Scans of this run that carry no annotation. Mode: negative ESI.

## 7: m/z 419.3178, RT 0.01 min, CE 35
78.9641 | 157;
89.0238 | 1000;
128.0244 | 144;
148.9559 | 276;
151.1154 | 165;
216.9433 | 176;
271.9600 | 162;
321.0497 | 164;
357.2825 | 267;
375.2719 | 167

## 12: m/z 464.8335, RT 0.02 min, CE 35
185.2214 | 98;
226.9433 | 96;
260.8720 | 1000;
288.8237 | 98;
328.8596 | 400;
396.7871 | 108;
396.8470 | 141;
404.0791 | 91

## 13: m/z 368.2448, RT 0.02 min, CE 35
63.0363 | 164;
97.0786 | 188;
199.0444 | 396;
215.1729 | 204;
224.0762 | 566;
254.0037 | 197;
268.0664 | 259;
296.0964 | 704;
324.0918 | 1000

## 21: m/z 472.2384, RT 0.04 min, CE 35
71.0023 | 931;
83.0698 | 1000;
114.0657 | 966;
425.3080 | 962

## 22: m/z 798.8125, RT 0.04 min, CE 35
96.8938 | 334;
112.0862 | 459;
128.0177 | 549;
146.0718 | 446;
156.9746 | 509;
218.8177 | 544;
322.9016 | 1000;
325.8210 | 560;
411.7527 | 717;
452.9120 | 646;
685.5905 | 650

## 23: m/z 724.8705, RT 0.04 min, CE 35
107.9575 | 391;
151.8993 | 380;
157.9903 | 459;
200.0766 | 519;
248.8992 | 1000;
248.9601 | 484;
316.8873 | 852;
384.8731 | 522;
434.4509 | 448;
452.8626 | 841;
520.8505 | 610

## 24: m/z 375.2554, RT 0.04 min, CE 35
66.0248 | 179;
97.0133 | 181;
102.9562 | 1000;
107.0378 | 175;
126.9212 | 175;
195.9369 | 176;
260.8820 | 456;
275.0269 | 186

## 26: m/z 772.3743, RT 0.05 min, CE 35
115.9202 | 994;
132.9831 | 532;
156.1510 | 587;
158.9743 | 1000;
164.1389 | 603;
170.0711 | 657;
250.1262 | 742;
252.3184 | 721;
281.1439 | 687;
429.8507 | 676;
507.8806 | 745;
565.6897 | 854

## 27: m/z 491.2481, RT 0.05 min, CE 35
100.9330 | 1000;
115.9201 | 557;
158.9747 | 850;
186.0018 | 71;
223.8654 | 68;
253.2058 | 72

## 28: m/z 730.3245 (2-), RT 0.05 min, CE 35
126.1789 | 57;
133.4501 | 57;
142.1059 | 67;
148.3012 | 66;
150.4693 | 67;
158.9500 | 74;
158.9743 | 138;
173.4045 | 1000;
191.6920 | 71;
246.5542 | 73;
262.1590 | 83;
302.7417 | 85;
462.2841 | 146;
477.0699 | 92;
552.3301 | 112;
684.4345 | 111;
1071.3622 | 90;
1123.6440 | 101;
1367.7963 | 101

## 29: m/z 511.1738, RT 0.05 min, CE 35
76.8804 | 214;
90.0816 | 273;
102.9563 | 810;
127.9845 | 271;
238.8698 | 458;
238.9295 | 371;
333.0714 | 1000;
370.1028 | 277;
465.1683 | 623

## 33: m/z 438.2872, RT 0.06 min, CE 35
71.8495 | 134;
105.6823 | 160;
129.7738 | 137;
132.4230 | 148;
173.4037 | 1000;
173.4127 | 214;
295.4606 | 163;
340.0596 | 165

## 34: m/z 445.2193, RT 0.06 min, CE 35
68.9952 | 408;
82.0209 | 63;
104.9534 | 131;
112.9849 | 1000;
300.2532 | 56;
390.4135 | 69

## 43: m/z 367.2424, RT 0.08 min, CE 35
66.0674 | 227;
124.8876 | 240;
199.0445 | 406;
212.0712 | 292;
224.0760 | 1000;
278.7843 | 295;
296.0970 | 589;
324.0920 | 909;
357.2990 | 287

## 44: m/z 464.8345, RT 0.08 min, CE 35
94.9568 | 112;
104.0725 | 109;
192.9291 | 96;
260.8720 | 1000;
328.8592 | 380;
340.0585 | 114;
353.7183 | 144;
358.8963 | 111;
362.7530 | 126;
396.8466 | 190

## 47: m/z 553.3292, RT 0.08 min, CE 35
99.9874 | 408;
100.9332 | 570;
115.9202 | 638;
158.9745 | 1000;
257.0135 | 370;
379.0023 | 434;
428.9928 | 414

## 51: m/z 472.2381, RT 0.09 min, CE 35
181.1162 | 1000;
216.9054 | 872;
229.7626 | 936;
318.8282 | 823;
383.6699 | 884;
429.9852 | 838

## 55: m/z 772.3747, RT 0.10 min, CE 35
100.9330 | 625;
104.1360 | 461;
130.9825 | 581;
147.8946 | 593;
158.9750 | 800;
206.1876 | 675;
275.0559 | 780;
417.2230 | 827;
462.2836 | 1000;
755.6651 | 873

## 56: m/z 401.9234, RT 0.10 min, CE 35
112.8965 | 260;
129.9750 | 1000;
135.8500 | 269;
188.8867 | 303;
238.2304 | 248;
250.3075 | 226;
255.1870 | 228;
263.9659 | 279;
266.0654 | 263;
369.3183 | 277

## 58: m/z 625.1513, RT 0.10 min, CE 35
86.9045 | 541;
101.8625 | 662;
135.9209 | 533;
148.9558 | 1000;
151.9948 | 607;
156.1416 | 536;
158.9743 | 749;
183.9988 | 575;
193.1770 | 544;
195.1289 | 616;
214.7575 | 806

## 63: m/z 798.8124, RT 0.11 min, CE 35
104.9884 | 482;
110.0614 | 597;
115.8363 | 544;
141.8174 | 630;
174.9812 | 803;
238.2940 | 720;
252.1841 | 838;
383.8761 | 964;
425.6765 | 848;
487.7563 | 983;
663.4138 | 949;
779.8514 | 1000

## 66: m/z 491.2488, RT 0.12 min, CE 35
69.0140 | 86;
100.9330 | 1000;
101.8979 | 81;
115.9200 | 680;
153.8592 | 90;
158.9746 | 726;
206.1925 | 84;
208.8445 | 97;
223.0012 | 79

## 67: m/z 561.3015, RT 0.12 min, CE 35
89.8903 | 641;
90.0831 | 643;
103.9958 | 595;
112.9849 | 1000;
115.9034 | 641;
132.9286 | 618;
361.3930 | 762

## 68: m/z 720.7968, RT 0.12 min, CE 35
244.8880 | 1000;
296.0300 | 814;
306.0244 | 879;
310.3181 | 810;
593.9988 | 856;
602.8011 | 803;
622.6764 | 875;
683.0084 | 938

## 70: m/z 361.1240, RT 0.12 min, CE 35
61.1644 | 56;
61.9878 | 1000;
62.2663 | 48;
71.1113 | 49;
83.0659 | 47;
127.6175 | 49;
173.4077 | 424;
186.6413 | 45;
208.5995 | 48;
248.6110 | 45;
335.2540 | 53

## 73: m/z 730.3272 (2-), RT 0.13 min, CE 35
138.0049 | 147;
144.1969 | 153;
146.4164 | 186;
146.4631 | 166;
147.2925 | 234;
147.3019 | 365;
147.3118 | 812;
147.3210 | 444;
147.3302 | 442;
147.3389 | 300;
147.4068 | 156;
148.0558 | 155;
151.7786 | 191;
153.3761 | 169;
154.0728 | 191;
158.9746 | 367;
166.3031 | 182;
170.5844 | 173;
173.4006 | 486;
173.4101 | 1000;
237.3562 | 173;
283.0971 | 193;
296.8105 | 199;
320.6235 | 192;
385.1752 | 202;
429.3480 | 189;
462.2822 | 224;
552.3320 | 265;
684.4343 | 420;
711.0750 | 264;
748.0352 | 238;
811.3050 | 247;
1034.2828 | 234;
1155.3633 | 239;
1319.0033 | 239

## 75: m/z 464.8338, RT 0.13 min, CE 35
73.8961 | 142;
151.0424 | 150;
151.9624 | 152;
246.8715 | 132;
260.8723 | 1000;
328.8597 | 508;
341.1311 | 124;
396.8472 | 214;
423.2377 | 137

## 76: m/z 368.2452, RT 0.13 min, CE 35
199.0450 | 182;
224.0766 | 360;
226.0190 | 160;
253.2416 | 168;
296.0974 | 606;
324.0917 | 1000;
327.8161 | 161

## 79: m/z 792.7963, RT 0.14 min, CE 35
113.9226 | 405;
127.9664 | 506;
248.8986 | 1000;
301.0869 | 596;
313.2798 | 534;
338.9157 | 583;
365.9907 | 646;
370.2258 | 583;
467.4373 | 597

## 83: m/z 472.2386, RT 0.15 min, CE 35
74.4230 | 112;
76.5418 | 120;
81.2537 | 118;
97.4963 | 113;
101.1607 | 119;
102.3556 | 113;
103.6469 | 123;
125.3689 | 129;
146.7308 | 138;
173.4032 | 1000;
173.4124 | 273;
281.8386 | 117;
286.6915 | 119;
360.8321 | 135

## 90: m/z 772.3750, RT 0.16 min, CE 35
104.1218 | 330;
115.9198 | 526;
134.9709 | 400;
145.0134 | 403;
157.8507 | 434;
158.9745 | 1000;
160.0281 | 396;
311.2536 | 430;
405.2892 | 595;
411.9510 | 492;
485.1569 | 584;
485.4799 | 529;
510.2262 | 550;
544.7248 | 583;
572.8398 | 576;
594.3802 | 705

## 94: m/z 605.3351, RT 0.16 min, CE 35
92.1133 | 152;
100.9330 | 512;
115.9202 | 305;
158.9747 | 1000;
227.2014 | 175

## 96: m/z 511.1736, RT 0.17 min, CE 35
102.8742 | 254;
102.9562 | 809;
104.9082 | 269;
112.9851 | 420;
142.8478 | 260;
158.9745 | 259;
199.9721 | 252;
238.9303 | 445;
260.8817 | 507;
315.0596 | 380;
333.0717 | 955;
401.1432 | 261;
463.3572 | 321;
465.1689 | 1000;
477.0255 | 293

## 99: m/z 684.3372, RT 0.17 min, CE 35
112.9849 | 1000;
119.1486 | 388;
175.9706 | 426;
201.2101 | 406;
231.1598 | 434;
429.1634 | 413;
525.6969 | 394;
554.3167 | 407;
636.2405 | 528;
657.6917 | 583

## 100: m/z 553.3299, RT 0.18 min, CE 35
88.9103 | 641;
100.9331 | 898;
115.9202 | 681;
128.0769 | 639;
131.0200 | 591;
158.9747 | 1000;
159.0561 | 700;
182.8743 | 615;
191.8671 | 728;
523.4892 | 706;
541.9791 | 709

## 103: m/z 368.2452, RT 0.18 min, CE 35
183.0501 | 161;
195.8568 | 132;
199.0448 | 188;
224.0760 | 290;
245.3037 | 147;
264.0349 | 211;
268.0650 | 144;
276.8079 | 133;
296.0971 | 466;
324.0916 | 1000;
333.3659 | 146;
345.7624 | 149

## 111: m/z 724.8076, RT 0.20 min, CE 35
84.0246 | 411;
112.9856 | 1000;
139.9659 | 439;
151.9056 | 448;
163.2096 | 436;
247.0500 | 380;
248.9003 | 891;
316.8878 | 653;
384.8740 | 618;
492.2070 | 540;
499.3663 | 455;
616.7527 | 415;
647.5489 | 478;
692.1815 | 428;
718.8148 | 417

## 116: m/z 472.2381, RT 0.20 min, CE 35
121.0846 | 839;
129.1645 | 882;
152.8131 | 1000;
194.8395 | 916;
415.1708 | 895

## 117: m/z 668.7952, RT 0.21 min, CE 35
84.9906 | 425;
93.9926 | 418;
103.9884 | 402;
123.9732 | 413;
177.1126 | 491;
189.2172 | 477;
191.1047 | 465;
193.9986 | 448;
250.1529 | 524;
260.8713 | 1000;
396.8473 | 813;
464.8351 | 716;
506.2726 | 475;
532.8214 | 567;
558.9662 | 616;
616.8673 | 472

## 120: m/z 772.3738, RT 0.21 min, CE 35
97.8935 | 293;
100.9329 | 645;
102.8757 | 388;
139.9875 | 459;
158.9746 | 1000;
218.8001 | 523;
311.2813 | 552

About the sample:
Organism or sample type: Homo sapiens
Mass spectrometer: Obitrap ID-X Tribrid
Study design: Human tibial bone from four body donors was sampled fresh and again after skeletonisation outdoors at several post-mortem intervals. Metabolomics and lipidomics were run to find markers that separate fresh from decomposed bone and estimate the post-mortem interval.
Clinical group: deceased body donor
Time: 872 days post-mortem
Material: tibial bone
Decomposition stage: Skeletonised
Method: HILIC, negative ESI, metabolomics
Title: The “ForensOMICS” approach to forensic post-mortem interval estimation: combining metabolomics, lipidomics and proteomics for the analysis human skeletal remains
